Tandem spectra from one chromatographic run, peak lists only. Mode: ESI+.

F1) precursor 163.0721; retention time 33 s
105.0330 59
109.1010 5
116.0371 9
116.9632 7
120.0823 12
122.1020 7
123.0846 8
140.0662 12
146.0876 8
163.0749 100

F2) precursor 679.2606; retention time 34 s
149.0568 2
163.0754 2
337.1038 42
338.0647 2
338.1087 8
339.0983 2
365.1353 100
366.1438 21
367.1451 3
549.0470 2

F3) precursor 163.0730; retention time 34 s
74.9746 8
104.9932 10
105.0314 36
127.1066 10
136.0302 7
140.0413 11
142.0126 8
152.0123 8
160.0419 9
163.0753 100

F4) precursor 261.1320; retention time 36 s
77.0372 6
91.0536 5
100.0719 6
112.9992 6
122.0607 6
157.0851 11
209.0672 6
237.0688 11
243.1278 6
261.1294 100

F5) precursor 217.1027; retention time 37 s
105.0324 15
160.9950 6
181.0520 3
191.0216 4
195.0485 12
197.0087 8
204.0512 3
209.0717 4
215.0194 8
217.1052 100

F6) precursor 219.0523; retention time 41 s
105.0324 100
154.0703 13
178.9999 21
191.0564 20
195.0505 27
197.0096 39
207.0575 25
209.0653 20
215.0300 14
216.0408 14

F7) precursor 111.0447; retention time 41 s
87.0032 31
96.0090 8
105.0120 10
106.0125 8
111.0414 100

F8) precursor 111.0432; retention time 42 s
87.0026 21
88.0070 7
96.0081 6
97.0084 11
111.0421 100

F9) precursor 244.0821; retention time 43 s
105.0313 36
109.0601 10
137.0679 10
156.0759 9
159.0608 9
172.9539 10
175.9846 9
191.0567 11
238.0086 10
244.0854 100

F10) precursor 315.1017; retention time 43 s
105.0322 11
149.0593 100
150.0615 11
151.0616 1

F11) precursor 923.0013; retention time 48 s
229.9244 10
247.9333 13
321.9285 24
453.9446 17
565.9675 28
657.9698 11
677.9766 58
789.9857 63
790.9971 13
923.0100 100

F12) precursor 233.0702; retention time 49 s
127.9620 18
135.0968 21
160.9893 20
164.9861 26
173.0826 18
178.9932 27
181.0849 18
197.0116 35
209.0630 100
215.0188 44

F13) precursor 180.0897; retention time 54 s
98.9806 10
100.0347 11
111.9705 10
118.0479 9
125.0935 8
152.0799 11
166.1365 13
167.0564 9
171.0876 100
180.0906 54

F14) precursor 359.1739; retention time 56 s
105.0305 21
141.0654 5
154.9776 6
163.0746 100
164.0755 10
172.7947 5
182.0565 8
236.9439 6
263.0785 8
263.9809 7

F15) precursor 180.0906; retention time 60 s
107.0872 11
118.0505 7
125.0944 19
134.0125 6
147.0405 8
149.0567 7
152.9700 8
161.0646 7
171.0843 100
180.0899 73

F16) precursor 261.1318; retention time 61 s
85.0675 7
127.0719 4
143.1065 33
146.0538 5
171.0859 9
180.0914 18
199.0607 5
217.0765 12
237.0377 5
261.1300 100

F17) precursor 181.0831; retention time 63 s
95.0834 21
97.9653 17
113.9576 18
125.0959 16
141.9463 16
145.0302 18
152.0625 17
159.9716 23
171.0898 12
181.0798 100

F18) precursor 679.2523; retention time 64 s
211.9609 2
313.1373 2
337.1050 52
338.1018 7
365.1364 100
366.1426 15
367.1307 3
370.4580 2
417.9788 2
657.9181 2

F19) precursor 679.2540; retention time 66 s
183.1001 4
204.0853 3
317.3588 4
337.1046 62
338.1058 20
339.1106 6
365.0804 3
365.1340 100
366.1369 23
600.8922 3

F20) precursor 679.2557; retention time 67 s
146.9922 3
247.0883 4
337.1035 53
338.1072 8
364.1669 4
365.0537 4
365.1363 100
366.1370 29
371.0722 4
482.9976 3

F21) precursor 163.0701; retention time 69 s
105.0309 100
106.0706 10
116.9694 6
139.9865 7
140.0530 11
143.9794 8
146.9369 6
148.0412 12
149.0423 9
158.9919 6

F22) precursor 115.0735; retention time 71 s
90.9473 90
96.0751 56
97.0624 52
100.9438 42
115.0762 100

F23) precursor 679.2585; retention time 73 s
150.0630 2
337.1042 56
338.1093 8
360.4124 2
365.1366 100
365.1832 2
366.1341 20
367.0437 4
367.1381 3
368.0702 2

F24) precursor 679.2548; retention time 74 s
149.0630 2
337.1027 59
338.1092 8
365.0829 5
365.1365 100
365.7191 4
366.1402 38
367.1415 6
374.8321 4
503.1641 3

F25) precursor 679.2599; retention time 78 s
337.0228 3
337.1055 42
338.1123 10
364.8685 2
365.1366 100
365.3975 2
366.1388 24
367.1608 2
375.9861 2
391.0792 2

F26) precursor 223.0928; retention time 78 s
105.0308 17
141.9563 9
149.0590 8
163.0757 10
190.0442 12
199.0422 8
201.9309 8
206.1233 11
207.1399 8
223.0961 100

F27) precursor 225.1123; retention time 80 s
95.0242 10
105.0355 13
109.0988 10
141.9552 15
159.9675 9
184.9864 13
192.0294 9
202.9599 14
207.1486 9
225.1102 100

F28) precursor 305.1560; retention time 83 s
89.0205 12
169.0710 10
219.0798 10
229.0161 11
235.1495 10
238.9987 12
267.0581 14
269.1639 10
283.0296 20
305.1571 100

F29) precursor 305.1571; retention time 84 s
151.0711 10
167.1040 7
191.9547 11
205.0786 7
224.9427 9
263.8633 7
283.0224 11
291.9253 8
295.0755 8
305.1583 100

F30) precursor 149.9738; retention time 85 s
105.0329 100
106.0352 14
106.9682 7
118.9865 9
126.0478 22
132.0012 15
134.9535 14
135.0032 10
149.9772 64

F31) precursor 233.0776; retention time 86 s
77.0355 4
105.0326 23
119.0469 4
191.0315 4
197.0105 9
197.0861 4
213.2717 4
214.9874 7
215.0247 12
233.0802 100

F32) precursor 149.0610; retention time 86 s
77.0388 2
78.9953 1
104.9165 1
105.0097 1
105.0328 17
115.0071 1
115.9984 1
149.0587 100

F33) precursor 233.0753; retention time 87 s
105.0323 30
106.0283 4
114.9865 4
160.9888 4
202.0087 4
209.0689 9
215.0195 6
218.0685 12
220.0509 4
233.0769 100

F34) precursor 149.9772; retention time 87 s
95.0468 16
100.0177 8
105.0322 100
106.0361 8
124.1674 8
126.9703 8
133.0632 9
134.9517 8
147.9683 8
149.9747 100

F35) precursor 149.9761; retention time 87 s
105.0329 56
105.0692 4
106.0329 10
107.0367 5
126.9734 4
128.0194 6
146.9882 6
149.9748 100

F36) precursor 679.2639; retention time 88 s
177.0492 2
337.0536 3
337.1034 41
338.0244 2
338.1019 7
365.1346 100
366.1368 19
367.1411 5
517.5943 2
639.9614 2

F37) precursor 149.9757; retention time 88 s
105.0314 56
106.0248 12
149.9765 100

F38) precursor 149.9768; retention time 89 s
90.9737 5
95.0517 4
95.9883 4
105.0324 91
106.0345 5
128.0170 4
132.0020 7
149.9768 100

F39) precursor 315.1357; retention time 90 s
105.0317 12
106.0326 1
149.0595 100
150.0622 17
151.0612 1
216.1271 2
278.1511 1

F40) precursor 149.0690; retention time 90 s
77.0368 9
104.0089 5
105.0330 100
106.0289 6
118.9229 4
118.9349 4
118.9742 5
121.0642 7
134.0395 5
139.0559 4

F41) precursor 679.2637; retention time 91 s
163.0777 2
277.8464 2
337.1041 60
338.1115 9
365.1348 100
366.0758 2
366.1400 28
366.2479 2
367.1451 2
371.0869 2

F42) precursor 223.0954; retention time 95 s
131.9219 7
134.9395 8
178.9996 12
181.1224 6
190.0353 5
213.9780 5
215.0195 6
221.0650 8
223.0920 100

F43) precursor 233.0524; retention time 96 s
105.0342 65
160.9881 34
179.0014 64
207.0511 32
209.0243 37
209.0713 100
218.0703 54
219.0095 34
219.0815 45
231.1485 30

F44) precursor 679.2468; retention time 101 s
216.9949 2
337.1047 49
338.1081 10
361.0898 3
365.1365 100
366.1397 19
367.1441 8
396.9863 2
446.4748 2
589.9979 2

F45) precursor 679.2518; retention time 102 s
282.9181 2
303.0944 3
337.1029 48
338.1074 16
365.1350 100
366.1406 27
367.0993 2
367.1413 5
472.1075 3
484.9348 2

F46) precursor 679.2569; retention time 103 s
171.0523 3
292.2324 3
337.0627 4
337.1050 56
338.1045 13
365.0797 4
365.1340 100
366.0932 3
366.1356 24
367.1428 7

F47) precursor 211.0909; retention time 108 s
84.9576 4
105.0334 33
106.0362 6
120.9793 4
149.0584 100
150.0650 11
151.0790 5
155.1024 5
193.1306 10
211.0941 15

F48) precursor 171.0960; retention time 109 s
119.0339 9
125.0965 7
129.9803 7
148.0162 8
148.0770 8
150.0121 9
158.0623 11
169.0522 8
169.0818 8
171.0983 100

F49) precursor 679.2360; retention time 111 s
337.1039 43
338.1064 8
365.0517 3
365.1342 100
366.1368 21
367.1478 2
368.1478 3
503.2468 2
541.1092 2
618.7281 2

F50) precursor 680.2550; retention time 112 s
149.0555 2
304.9863 2
337.1047 66
338.1058 9
364.9890 2
365.1350 100
366.1386 16
367.1389 5
447.9185 2
479.7516 2

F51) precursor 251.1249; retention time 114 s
105.0326 12
136.0859 7
149.0948 8
163.0545 8
176.0670 7
200.1428 8
206.1172 15
215.0250 8
227.0343 10
251.1229 100

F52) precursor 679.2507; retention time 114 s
161.0070 2
245.0712 2
303.1182 3
337.1043 58
338.1049 13
339.1135 2
351.0057 2
365.1358 100
366.1372 20
367.1395 3

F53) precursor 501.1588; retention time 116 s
127.0365 8
153.0538 10
154.0566 6
185.0809 13
218.9952 7
221.8928 8
272.0174 7
488.1992 7
498.2705 7
501.1624 100

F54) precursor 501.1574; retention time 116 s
86.0981 5
268.0484 7
281.0225 4
281.1402 5
286.0081 5
306.2637 4
329.1029 5
420.7442 4
499.3100 5
501.1569 100

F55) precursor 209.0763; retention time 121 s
99.0786 7
132.0309 5
149.0585 77
156.9698 6
174.9845 6
181.9569 5
186.0287 7
190.1243 5
193.1315 6
209.0789 100

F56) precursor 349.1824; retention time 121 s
105.0315 10
111.0441 5
153.0559 14
154.0666 6
163.0766 10
185.0782 27
186.0832 8
265.1111 5
289.1089 7
349.1842 100

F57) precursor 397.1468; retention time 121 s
84.9623 11
124.9886 11
167.0721 11
203.0163 11
241.0390 11
253.1446 13
348.0781 11
354.1353 10
384.9092 10
397.1486 100

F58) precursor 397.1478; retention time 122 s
109.0629 10
164.0446 10
197.0146 18
337.0965 17
337.1252 13
338.0085 11
345.0236 11
365.1526 11
381.2828 11
397.1462 100

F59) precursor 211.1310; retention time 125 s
99.0419 15
105.0305 13
124.0763 5
147.0661 5
149.0587 100
150.0646 6
151.1224 7
169.1209 7
175.1040 7
193.1300 11

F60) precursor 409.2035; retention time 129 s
118.0000 12
213.1278 10
262.1342 9
267.0894 8
276.0768 9
307.1277 9
391.1993 29
392.1883 9
407.1897 11
409.1979 100

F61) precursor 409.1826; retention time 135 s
150.0483 5
213.9770 5
234.0992 6
268.0821 6
340.2278 6
391.2036 8
400.6808 5
407.1855 13
407.2057 11
409.1828 100

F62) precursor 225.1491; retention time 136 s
83.0426 17
95.0842 21
125.0913 28
134.0948 20
137.0527 26
148.0757 26
157.0665 22
179.1523 24
207.1478 100
208.1548 32

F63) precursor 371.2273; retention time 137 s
89.0585 82
133.0840 100
177.1078 26
182.0411 11
222.1192 11
243.0756 17
327.1993 26
356.6613 14
369.1551 25
371.2301 100

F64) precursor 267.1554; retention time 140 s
124.0370 4
167.0368 5
179.0266 5
185.0622 4
188.1113 4
190.1250 4
249.1082 11
250.1458 5
251.1204 5
267.1579 100

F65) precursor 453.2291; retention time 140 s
145.0548 5
171.0418 6
219.0021 5
225.1138 5
235.0676 6
268.1582 5
365.8538 7
435.2173 15
436.2166 6
453.2284 100

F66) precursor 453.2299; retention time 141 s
101.0238 8
137.0440 8
151.0342 11
181.0434 9
249.0629 9
253.0803 9
435.1420 8
435.1733 11
435.2245 31
453.2357 100

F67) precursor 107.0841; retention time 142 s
78.0400 5
79.0524 25
91.0513 6
92.0545 6
105.0672 20
107.0839 100

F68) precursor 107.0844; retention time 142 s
79.0543 23
91.0539 23
105.0446 6
105.0676 11
107.0834 100

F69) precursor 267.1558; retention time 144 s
133.9689 5
148.0404 6
187.0327 8
209.1156 7
213.7676 5
227.0606 5
239.7368 5
243.1249 5
249.0838 5
267.1547 100

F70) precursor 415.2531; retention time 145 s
89.0585 58
123.1170 22
131.0683 14
133.0852 100
134.0856 20
177.1116 59
202.1071 38
216.1228 32
221.1386 17
415.2567 79

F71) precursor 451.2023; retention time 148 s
127.0308 46
207.1004 64
225.1080 49
231.0607 53
267.1588 54
327.1102 50
333.1387 50
393.2132 61
394.2074 54
449.2394 100

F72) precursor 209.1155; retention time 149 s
84.9579 28
99.0437 16
105.0344 24
123.0438 10
127.0731 19
149.0605 47
153.0951 16
157.9566 11
197.0907 16
209.1165 100

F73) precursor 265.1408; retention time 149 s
91.0550 8
105.0319 8
167.0277 7
179.0011 8
192.0944 9
207.0981 35
220.0399 9
249.0595 8
259.0581 8
265.1388 100

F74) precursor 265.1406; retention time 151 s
105.0331 6
145.0641 7
180.0349 6
197.0127 7
207.0975 37
215.0167 11
219.0977 7
249.1575 8
250.0658 6
265.1383 100

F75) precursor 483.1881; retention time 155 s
103.0396 4
145.0482 6
175.0726 8
205.0857 12
207.0985 8
219.1059 5
238.0837 4
267.1590 8
285.1064 5
481.2617 100

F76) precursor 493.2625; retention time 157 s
181.0482 19
185.0810 24
249.0724 14
253.1222 13
267.1557 29
277.1261 16
283.1425 18
313.1469 15
435.2170 34
493.2623 100

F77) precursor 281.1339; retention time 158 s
123.0388 6
167.0703 7
171.1099 7
228.0278 5
236.1245 5
251.1248 18
258.9189 7
263.8828 7
265.1381 7
281.1367 100

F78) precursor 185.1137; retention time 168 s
83.0746 8
113.9641 7
115.0022 8
121.1041 7
143.0827 8
151.0687 10
164.0646 10
165.9759 10
167.1055 8
185.1129 100

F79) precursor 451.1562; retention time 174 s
105.0301 14
143.1140 11
223.1318 11
235.9850 11
264.0938 10
289.0858 22
335.1709 12
406.2605 16
449.1687 12
451.1534 100

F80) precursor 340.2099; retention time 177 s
80.0523 19
89.0581 63
102.0638 18
105.0325 17
124.0776 13
133.0837 54
163.0754 40
177.1107 21
178.1142 11
338.1067 100

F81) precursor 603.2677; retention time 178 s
209.0501 4
227.0583 23
245.0699 28
246.0727 3
263.0793 33
264.0835 4
415.1637 100
416.1666 18
417.1626 3
433.1712 2

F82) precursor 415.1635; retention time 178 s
149.0579 5
163.0383 20
209.0472 11
227.0594 26
245.0679 47
263.0805 76
263.1247 5
264.0853 6
413.1900 7
415.1638 100

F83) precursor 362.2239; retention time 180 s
80.0535 20
89.0585 100
102.0647 18
105.0330 20
133.0852 92
155.0978 22
163.0753 43
164.0818 14
177.1139 32
268.0930 18

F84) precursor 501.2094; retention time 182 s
158.9948 2
207.0308 3
268.0905 4
269.1026 4
282.1570 2
355.1335 3
367.0956 2
498.1970 14
498.7036 12
501.2082 100

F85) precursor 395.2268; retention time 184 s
89.0574 100
133.0839 62
144.0780 33
166.0885 64
177.1115 18
188.1022 49
210.1183 22
221.1348 20
393.2240 19
395.2248 32

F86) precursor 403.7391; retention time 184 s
89.0581 100
133.0844 54
144.0766 44
177.1087 25
188.1032 64
205.1225 23
210.1227 25
384.2361 39
395.2290 74
401.2202 43

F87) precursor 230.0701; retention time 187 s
105.0322 47
106.0339 7
149.0584 16
150.0629 10
160.9899 6
179.0013 10
197.0124 21
207.0546 7
215.0219 25
230.0697 100

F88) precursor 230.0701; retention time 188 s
105.0324 55
149.0584 18
150.0620 12
163.0263 6
179.0017 12
181.0388 7
197.0117 18
215.0230 24
225.0628 7
230.0697 100

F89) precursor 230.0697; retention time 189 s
105.0327 67
106.0350 10
149.0591 22
150.0620 17
160.9910 7
179.0004 16
197.0113 27
207.0544 8
215.0227 36
230.0702 100

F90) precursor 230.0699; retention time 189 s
105.0325 60
149.0593 23
150.0613 18
160.9912 11
163.0268 11
179.0002 13
197.0118 20
207.0578 7
215.0223 28
230.0706 100

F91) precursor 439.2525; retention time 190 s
89.0585 15
133.0851 12
144.0767 7
166.0867 8
177.1113 10
232.1308 5
233.0787 100
282.0858 4
283.0247 5
437.1252 5

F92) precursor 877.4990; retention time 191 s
151.0462 2
153.0544 3
153.8924 2
192.0114 2
267.0493 3
380.2064 3
470.5226 3
537.2460 3
873.5327 4
877.4980 100

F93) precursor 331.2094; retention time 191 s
105.0332 12
149.0600 91
150.0650 11
167.1193 3
230.0681 16
236.0647 4
253.0835 3
329.1919 11
329.2446 3
331.2083 100

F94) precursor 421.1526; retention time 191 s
105.0326 11
149.0580 100
150.0635 19
211.0660 14
211.0970 42
229.0724 17
233.0781 11
247.0860 47
248.0872 12
421.1547 57

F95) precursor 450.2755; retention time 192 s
89.0581 100
102.0662 12
133.0853 64
134.0882 12
155.0970 54
164.1029 14
177.1127 83
199.1206 20
221.1346 19
265.1687 12

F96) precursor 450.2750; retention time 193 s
89.0589 92
102.0673 22
124.0782 25
131.0694 10
133.0845 100
155.0984 30
168.1051 13
177.1113 79
199.1272 11
221.1322 21

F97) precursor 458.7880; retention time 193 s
89.0581 36
133.0848 44
144.0776 12
166.0907 14
177.1116 36
188.0988 15
221.1374 15
233.0788 66
251.1617 100
457.1454 13

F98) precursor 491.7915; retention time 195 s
89.0563 57
133.0856 100
166.0877 27
177.1115 28
188.1037 27
210.1168 35
232.1280 33
233.0766 35
483.2823 60
491.7951 27

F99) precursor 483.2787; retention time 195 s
89.0586 92
133.0857 100
144.0767 44
166.0906 40
177.1116 43
188.1021 17
199.1242 25
210.1165 26
221.1399 35
232.1293 18

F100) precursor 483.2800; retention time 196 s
89.0574 100
133.0853 84
144.0781 26
166.0891 38
177.1118 47
188.1035 19
199.1254 26
210.1174 31
221.1382 16
232.1323 21

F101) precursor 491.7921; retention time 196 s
89.0571 67
133.0850 100
177.1102 41
188.1021 66
210.1162 62
221.1362 33
232.1285 44
276.1559 33
483.2757 82
483.7748 51

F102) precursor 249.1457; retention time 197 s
85.0599 6
105.0297 7
127.0688 6
154.0725 7
192.9977 6
206.9306 6
216.0228 5
217.1304 6
246.0972 7
249.1451 100

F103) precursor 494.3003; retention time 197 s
80.0538 21
87.0419 14
89.0581 100
102.0665 22
133.0833 67
155.0979 24
177.1117 71
199.1249 34
221.1354 29
243.1571 13

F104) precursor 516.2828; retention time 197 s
89.0589 15
133.0849 11
166.0870 8
210.1150 5
505.2948 10
505.7952 12
513.2720 15
513.7817 13
514.2938 6
516.2820 100

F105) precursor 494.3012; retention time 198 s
89.0587 100
102.0660 11
124.0787 10
133.0850 60
146.0904 10
155.0993 28
177.1117 47
199.1272 28
221.1374 21
492.2633 11

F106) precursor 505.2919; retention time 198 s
89.0582 100
133.0852 81
144.0743 17
166.0884 50
177.1116 41
188.1022 45
210.1160 24
221.1400 27
232.1277 17
283.1752 15

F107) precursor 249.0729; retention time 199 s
95.0891 29
113.0584 26
129.0530 100
135.0412 18
140.0469 22
170.0009 19
178.0637 26
222.0125 19
238.0369 19
249.0725 90

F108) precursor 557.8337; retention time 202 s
89.0581 95
133.0850 72
166.0922 28
177.1120 54
188.1007 28
232.1263 31
259.0830 28
549.3227 100
549.8207 35
557.8310 97

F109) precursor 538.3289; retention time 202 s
89.0577 67
133.0842 100
155.0993 27
164.1036 10
177.1117 65
199.1259 24
221.1391 49
233.0773 10
243.1494 15
337.1064 11

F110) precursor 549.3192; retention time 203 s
89.0587 26
133.0849 21
177.1128 7
188.1028 12
210.1144 10
221.1410 10
233.0775 13
243.1505 6
337.1052 100
338.1095 23

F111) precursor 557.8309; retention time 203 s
89.0580 71
133.0872 40
144.0766 26
166.0899 27
177.1124 52
210.1168 43
254.1402 25
549.3197 66
549.8162 72
557.8267 100

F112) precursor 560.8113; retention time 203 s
89.0599 29
133.0856 18
188.1024 19
232.1309 9
254.1408 9
337.1079 13
549.3186 11
557.8356 15
558.3251 8
560.8123 100

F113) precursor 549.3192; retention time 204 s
87.0456 4
89.0573 6
133.0848 7
177.1116 11
232.1326 4
233.0798 10
234.0826 4
337.1040 100
338.1094 19
339.1108 6

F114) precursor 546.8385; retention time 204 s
89.0569 4
133.0834 7
134.0854 3
177.1124 3
233.0798 12
233.1126 3
337.1037 100
338.1073 16
339.1105 4
544.3032 6

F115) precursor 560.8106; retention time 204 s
89.0566 85
133.0861 100
146.0893 23
155.1012 35
177.1099 62
199.1245 39
221.1383 20
243.1573 22
337.1011 68
560.8123 70

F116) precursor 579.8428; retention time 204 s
89.0587 100
133.0856 81
177.1122 38
267.1589 29
337.1037 37
568.8541 26
571.3331 86
571.8400 50
577.8669 38
579.8364 98

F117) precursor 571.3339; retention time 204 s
89.0584 100
133.0849 97
166.0904 24
177.1099 44
188.1039 33
210.1164 19
221.1378 16
232.1357 17
254.1416 15
365.1325 68

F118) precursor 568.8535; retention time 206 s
89.0575 100
133.0851 61
168.1111 19
177.1123 37
184.0770 22
221.1321 20
265.1673 21
298.1675 22
338.1010 21
567.3077 29

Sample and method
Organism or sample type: Homo sapiens
Mass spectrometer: maXis
Run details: material: feces
Data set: Danone fermentation study
MassIVE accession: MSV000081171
